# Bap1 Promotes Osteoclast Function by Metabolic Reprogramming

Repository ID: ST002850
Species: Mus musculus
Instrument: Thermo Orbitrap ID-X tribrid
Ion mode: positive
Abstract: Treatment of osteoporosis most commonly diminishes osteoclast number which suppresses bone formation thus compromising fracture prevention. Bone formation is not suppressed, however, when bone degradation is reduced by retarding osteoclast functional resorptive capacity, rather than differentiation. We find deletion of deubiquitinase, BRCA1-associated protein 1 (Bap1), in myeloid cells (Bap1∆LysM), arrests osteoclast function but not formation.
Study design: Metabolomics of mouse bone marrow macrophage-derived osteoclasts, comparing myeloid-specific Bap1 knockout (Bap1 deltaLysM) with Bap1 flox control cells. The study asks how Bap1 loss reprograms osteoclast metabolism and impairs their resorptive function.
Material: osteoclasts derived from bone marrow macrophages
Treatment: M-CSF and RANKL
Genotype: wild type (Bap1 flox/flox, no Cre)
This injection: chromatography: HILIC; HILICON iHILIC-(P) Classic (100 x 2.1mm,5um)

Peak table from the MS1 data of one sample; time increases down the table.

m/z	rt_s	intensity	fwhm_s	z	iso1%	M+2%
572.304	173	1.1e4	12	-	-	-
148.087	173	1.1e4	26	-	-	-
157.086	173	9.1e3	23	-	-	-
234.077	175	2.5e4	30	-	-	-
304.150	175	2.1e4	23	-	-	-
364.233	175	2.0e4	21	-	-	-
790.443	175	1.3e4	10	-	-	-
447.275	175	1.2e4	9	-	-	-
207.113	175	1.1e4	24	-	-	-
269.175	175	8.7e3	9	-	-	-
141.091	177	1.5e4	37	-	-	-
449.206	177	1.4e4	37	-	-	-
120.056	177	1.4e4	28	-	-	-
255.109	177	1.4e4	57	-	-	-
152.107	177	1.2e4	16	-	-	-
188.070	177	1.1e4	14	-	-	-
124.087	179	2.1e5	35	-	-	-
154.123	179	7.2e4	10	-	-	-
269.113	179	5.7e4	40	-	-	-
173.128	179	2.0e4	17	-	-	-
512.319	179	1.9e4	21	-	-	-
297.181	179	1.9e4	12	-	-	-
134.071	179	1.8e4	50	-	-	-
126.055	179	1.6e4	49	-	-	-
253.191	179	1.5e4	12	-	-	-
521.235	179	1.4e4	21	-	-	-
136.112	179	1.4e4	10	-	-	-
484.313	179	1.3e4	17	-	-	-
152.057	179	1.2e4	14	-	-	-
423.235	179	1.2e4	19	-	-	-
470.236	179	9.1e3	12	-	-	-
258.109	179	9.1e3	7	-	-	-
280.127	179	8.6e3	28	-	-	-
375.099	179	8.5e3	23	-	-	-
91.029	180	1.2e5	161	-	-	-
226.082	180	6.3e4	14	-	-	-
486.365	180	4.5e4	43	-	-	-
716.026	180	1.4e4	17	-	-	-
506.309	180	1.4e4	14	-	-	-
546.288	180	1.2e4	23	-	-	-
313.176	180	1.0e4	12	-	-	-
172.146	180	9.2e3	9	-	-	-
300.202	180	8.8e3	16	-	-	-
122.060	180	8.3e3	17	-	-	-
166.097	182	4.7e4	96	-	-	-
514.371	182	4.0e4	33	-	-	-
514.335	182	3.6e4	16	-	-	-
212.074	182	2.1e4	14	-	-	-
490.215	182	2.1e4	23	-	-	-
244.264	182	1.7e4	10	-	-	-
571.356	182	1.5e4	21	-	-	-
428.214	182	1.5e4	45	-	-	-
239.114	182	1.4e4	12	-	-	-
724.528	182	1.4e4	16	-	-	-
170.092	182	1.3e4	16	-	-	-
310.151	182	1.2e4	12	-	-	-
188.128	182	1.2e4	16	-	-	-
96.044	182	1.1e4	45	-	-	-
156.077	182	8.9e3	17	-	-	-
124.087	184	1.9e5	12	-	-	-
98.071	184	1.8e5	10	1	5	-
319.211	184	2.2e4	30	-	-	-
147.113	184	1.5e4	52	-	-	-
376.233	184	1.3e4	19	-	-	-
178.086	184	1.2e4	26	-	-	-
344.228	184	8.6e3	10	-	-	-
125.082	184	8.6e3	24	-	-	-
299.208	186	2.5e5	14	1	15	-
114.066	186	1.6e5	14	-	-	-
123.056	186	1.2e5	12	-	-	-
207.124	186	9.8e4	33	-	-	-
506.334	186	5.3e4	19	1	26	-
164.057	186	4.5e4	16	-	-	-
272.197	186	3.2e4	16	-	-	-
534.340	186	2.9e4	26	-	-	-
289.660	186	2.6e4	24	-	-	-
553.059	186	1.3e4	16	-	-	-
168.077	186	1.2e4	54	-	-	-
794.606	186	1.1e4	17	-	-	-
417.217	186	8.6e3	26	-	-	-
115.087	187	7.2e4	14	-	-	-
103.054	187	7.1e4	9	-	-	-
461.261	187	1.7e4	14	-	-	-
290.002	187	1.6e4	12	-	-	-
331.161	187	1.6e4	16	-	-	-
324.202	187	1.3e4	31	-	-	-
720.019	187	1.3e4	21	-	-	-
294.155	187	1.0e4	21	-	-	-
98.071	189	1.5e5	26	-	-	-
578.312	189	2.3e4	14	-	-	-
115.075	189	2.2e4	42	-	-	-
239.139	189	1.7e4	61	-	-	-
589.760	189	1.3e4	16	-	-	-
126.091	189	9.1e3	10	-	-	-
113.107	189	8.9e3	14	-	-	-
74.096	191	1.1e5	21	-	-	-
569.402	191	4.6e4	17	-	-	-
316.200	191	4.3e4	19	-	-	-
298.115	191	2.0e4	14	-	-	-
645.372	191	1.8e4	24	-	-	-
290.161	191	1.8e4	23	-	-	-
285.205	191	1.4e4	12	-	-	-
494.246	191	1.3e4	38	-	-	-
237.149	191	1.2e4	37	-	-	-
488.235	191	1.2e4	33	-	-	-
362.327	193	6.9e4	10	1	25	-
131.049	193	3.0e4	12	-	-	-
104.107	193	1.4e4	19	-	-	-
239.175	194	8.4e4	14	-	-	-
286.310	194	6.2e4	14	1	16	-
472.350	194	5.5e4	30	-	-	-
242.284	194	4.1e4	12	-	-	-
211.133	194	9.2e3	26	-	-	-
91.054	196	1.5e5	17	-	-	-
144.102	196	8.5e4	16	-	-	-
120.078	196	5.6e4	12	-	-	-
282.191	196	4.7e4	16	-	-	-
120.084	196	3.8e4	16	-	-	-
631.393	196	3.7e4	19	1	39	-
221.113	196	3.3e4	61	-	-	-
105.070	196	2.1e4	16	-	-	-
472.254	196	2.0e4	7	-	-	-
94.065	196	1.6e4	14	-	-	-
203.086	196	1.5e4	54	-	-	-
487.306	196	1.3e4	16	-	-	-
166.080	196	1.3e4	17	-	-	-
129.077	196	1.1e4	10	-	-	-
120.083	198	8.4e4	12	-	-	-
166.090	198	7.5e4	10	-	-	-
149.060	198	7.2e4	14	-	-	-
166.083	198	6.0e4	14	-	-	-
474.274	198	5.6e4	19	1	36	-
106.053	198	3.8e4	165	-	-	-
151.087	198	2.9e4	95	-	-	-
93.070	198	2.5e4	19	-	-	-
195.088	198	2.2e4	17	-	-	-
107.049	198	2.2e4	16	-	-	-
103.056	198	1.9e4	19	-	-	-
86.060	198	1.7e4	16	-	-	-
202.109	198	1.3e4	21	-	-	-
189.069	198	1.2e4	16	-	-	-
131.049	200	6.8e4	14	-	-	-
102.046	200	6.1e4	17	-	-	-
76.076	200	6.1e4	9	-	-	-
284.295	200	5.7e4	16	-	-	-
144.081	200	4.4e4	17	-	-	-
119.073	200	3.9e4	16	-	-	-
504.321	200	2.6e4	30	-	-	-
167.083	200	2.4e4	12	-	-	-
725.467	200	1.6e4	16	-	-	-
111.067	200	1.6e4	52	-	-	-
473.353	200	1.6e4	26	-	-	-
376.233	200	1.2e4	10	-	-	-
208.127	200	1.2e4	47	-	-	-
257.150	200	1.0e4	19	-	-	-
402.198	200	9.5e3	19	-	-	-
500.356	201	6.4e4	19	1	31	-
121.078	201	2.5e4	14	-	-	-
113.048	201	2.2e4	16	-	-	-
106.086	201	1.8e4	17	-	-	-
108.056	201	1.7e4	17	-	-	-
169.097	201	1.6e4	56	-	-	-
260.161	201	9.9e3	16	-	-	-
140.082	201	8.9e3	33	-	-	-
173.477	203	6.2e4	7	-	-	-
120.084	203	5.9e4	12	-	-	-
166.091	203	5.2e4	16	-	-	-
123.100	203	3.3e4	163	-	-	-
89.071	203	3.3e4	12	-	-	-
469.256	203	3.0e4	23	-	-	-
166.092	203	3.0e4	16	-	-	-
158.154	203	1.6e4	63	-	-	-
402.284	203	9.0e3	16	-	-	-
124.087	205	2.2e5	28	-	-	-
326.378	205	2.1e5	9	1	23	-
228.098	205	1.9e5	14	1	9	-
161.092	205	1.5e5	47	-	-	-
350.219	205	1.1e5	12	-	-	-
570.329	205	8.5e4	17	1	29	-
455.189	205	6.9e4	9	-	-	-
461.254	205	5.9e4	16	1	25	-
441.250	205	4.4e4	16	-	-	-
166.097	205	4.1e4	36	-	-	-
166.082	205	3.7e4	21	-	-	-
152.071	205	3.5e4	47	-	-	-
388.394	205	3.1e4	7	-	-	-
543.350	205	1.5e4	17	-	-	-
295.190	205	1.5e4	38	-	-	-
203.103	205	1.4e4	45	-	-	-
129.066	205	1.4e4	16	-	-	-
195.138	205	1.2e4	54	-	-	-
562.309	207	5.1e4	23	1	21	-
237.087	207	2.5e4	16	-	-	-
470.244	207	2.1e4	23	-	-	-
250.681	207	2.0e4	19	-	-	-
227.139	207	1.9e4	31	-	-	-
492.318	207	1.9e4	14	-	-	-
643.414	207	1.8e4	26	-	-	-
94.040	207	1.5e4	14	-	-	-
445.055	207	1.5e4	12	-	-	-
